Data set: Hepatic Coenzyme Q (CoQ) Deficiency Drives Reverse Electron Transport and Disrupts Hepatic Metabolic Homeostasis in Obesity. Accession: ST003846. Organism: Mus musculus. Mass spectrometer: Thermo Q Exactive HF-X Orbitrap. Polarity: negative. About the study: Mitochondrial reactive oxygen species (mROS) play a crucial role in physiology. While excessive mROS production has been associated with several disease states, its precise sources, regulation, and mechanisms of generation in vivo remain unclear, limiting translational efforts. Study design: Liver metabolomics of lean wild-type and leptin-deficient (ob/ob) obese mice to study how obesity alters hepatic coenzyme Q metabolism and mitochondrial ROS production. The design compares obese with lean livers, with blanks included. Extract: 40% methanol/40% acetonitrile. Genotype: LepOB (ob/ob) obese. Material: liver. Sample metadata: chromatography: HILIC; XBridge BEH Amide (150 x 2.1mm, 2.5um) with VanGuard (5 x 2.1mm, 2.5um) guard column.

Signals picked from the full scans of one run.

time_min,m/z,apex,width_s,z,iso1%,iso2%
0.06,161.885,4.2e4,9,-,-,-
0.18,180.942,2.6e4,13,-,-,-
0.20,180.813,1.5e4,20,-,-,-
0.22,254.961,3.5e4,70,-,-,-
0.22,356.943,1.7e4,50,-,-,-
0.27,118.970,2.5e4,58,-,-,-
0.27,140.925,1.8e4,14,-,-,-
0.27,356.955,1.7e4,28,-,-,-
0.27,182.940,1.4e4,59,-,-,-
0.30,178.944,8.7e4,62,-,-,-
0.30,444.963,1.9e4,34,-,-,-
0.30,217.063,1.8e4,27,-,-,-
0.30,416.976,1.7e4,55,-,-,-
0.32,76.970,1.2e5,11,-,-,-
0.32,346.929,3.6e4,70,-,-,-
0.32,421.002,3.5e4,67,-,-,-
0.32,180.942,3.5e4,16,-,-,-
0.32,198.966,1.4e4,14,-,-,-
0.32,310.935,1.3e4,15,-,-,-
0.34,154.948,1.2e5,50,-,-,-
0.34,322.967,7.5e4,70,1,14,-
0.34,362.960,4.3e4,70,-,-,-
0.34,236.953,3.1e4,56,-,-,-
0.34,352.946,1.4e4,56,-,-,-
0.37,112.923,1.5e5,62,-,-,-
0.37,180.924,1.1e5,52,-,-,-
0.37,173.958,6.1e4,14,-,-,-
0.37,174.955,3.6e4,62,-,-,-
0.37,95.980,3.6e4,71,-,-,-
0.37,182.922,3.5e4,16,-,-,-
0.37,286.974,2.5e4,58,-,-,-
0.37,216.924,2.0e4,63,-,-,-
0.37,238.757,1.9e4,62,-,-,-
0.37,228.932,1.9e4,29,-,-,-
0.37,140.987,1.8e4,22,-,-,-
0.39,236.759,9.8e4,63,-,-,-
0.39,142.996,2.7e4,57,-,-,-
0.51,180.943,3.0e4,11,-,-,-
0.51,141.109,1.9e4,6,-,-,-
0.51,314.945,1.2e4,58,-,-,-
0.58,182.922,2.8e4,15,-,-,-
0.58,132.896,1.3e4,32,-,-,-
0.65,181.917,2.8e4,6,-,-,-
0.67,173.958,4.7e4,15,-,-,-
0.76,173.958,5.1e4,19,-,-,-
0.76,141.048,2.1e4,14,-,-,-
0.76,100.986,1.7e4,66,-,-,-
0.76,134.895,1.5e4,14,-,-,-
0.79,180.943,2.8e4,14,-,-,-
1.02,180.943,3.0e4,11,-,-,-
1.06,173.958,6.0e4,8,-,-,-
1.06,195.906,4.0e4,26,-,-,-
1.06,182.922,3.0e4,30,-,-,-
1.09,179.919,1.3e5,68,-,-,-
1.09,117.929,9.8e4,7,-,-,-
1.09,114.921,9.4e4,32,-,-,-
1.09,181.010,9.2e4,69,-,-,-
1.09,160.908,7.2e4,11,-,-,-
1.09,196.994,6.0e4,64,-,-,-
1.09,181.917,5.2e4,27,-,-,-
1.09,414.985,4.5e4,18,-,-,-
1.09,232.979,4.2e4,61,-,-,-
1.09,305.023,3.9e4,62,-,-,-
1.09,114.934,3.4e4,11,-,-,-
1.09,270.942,3.2e4,70,-,-,-
1.09,126.905,3.2e4,8,-,-,-
1.09,147.093,3.0e4,34,-,-,-
1.09,143.916,3.0e4,10,-,-,-
1.09,232.925,2.8e4,61,-,-,-
1.09,328.984,2.5e4,68,-,-,-
1.09,480.957,2.5e4,8,-,-,-
1.09,207.927,2.5e4,9,-,-,-
1.09,398.954,2.4e4,70,-,-,-
1.09,263.013,2.4e4,67,-,-,-
1.09,283.029,2.3e4,10,-,-,-
1.09,216.946,2.3e4,7,-,-,-
1.09,221.104,1.9e4,8,-,-,-
1.09,345.016,1.8e4,19,-,-,-
1.09,182.989,1.8e4,14,-,-,-
1.09,380.904,1.7e4,9,-,-,-
1.09,270.926,1.7e4,68,-,-,-
1.09,236.992,1.7e4,70,-,-,-
1.09,206.943,1.4e4,5,-,-,-
1.11,223.020,1.5e5,18,-,-,-
1.11,671.489,1.2e5,5,-,-,-
1.11,158.911,1.1e5,62,-,-,-
1.11,381.009,9.7e4,69,-,-,-
1.11,443.248,9.5e4,4,-,-,-
1.11,105.955,9.1e4,59,-,-,-
1.11,309.222,8.2e4,5,-,-,-
1.11,841.506,8.0e4,4,-,-,-
1.11,597.474,8.0e4,4,-,-,-
1.11,240.059,7.3e4,8,-,-,-
1.11,158.909,5.8e4,30,-,-,-
1.11,241.057,5.6e4,6,-,-,-
1.11,361.202,5.6e4,5,-,-,-
1.11,178.816,5.5e4,69,-,-,-
1.11,114.920,5.1e4,62,-,-,-
1.11,562.957,4.4e4,5,-,-,-
1.11,461.363,4.3e4,4,-,-,-
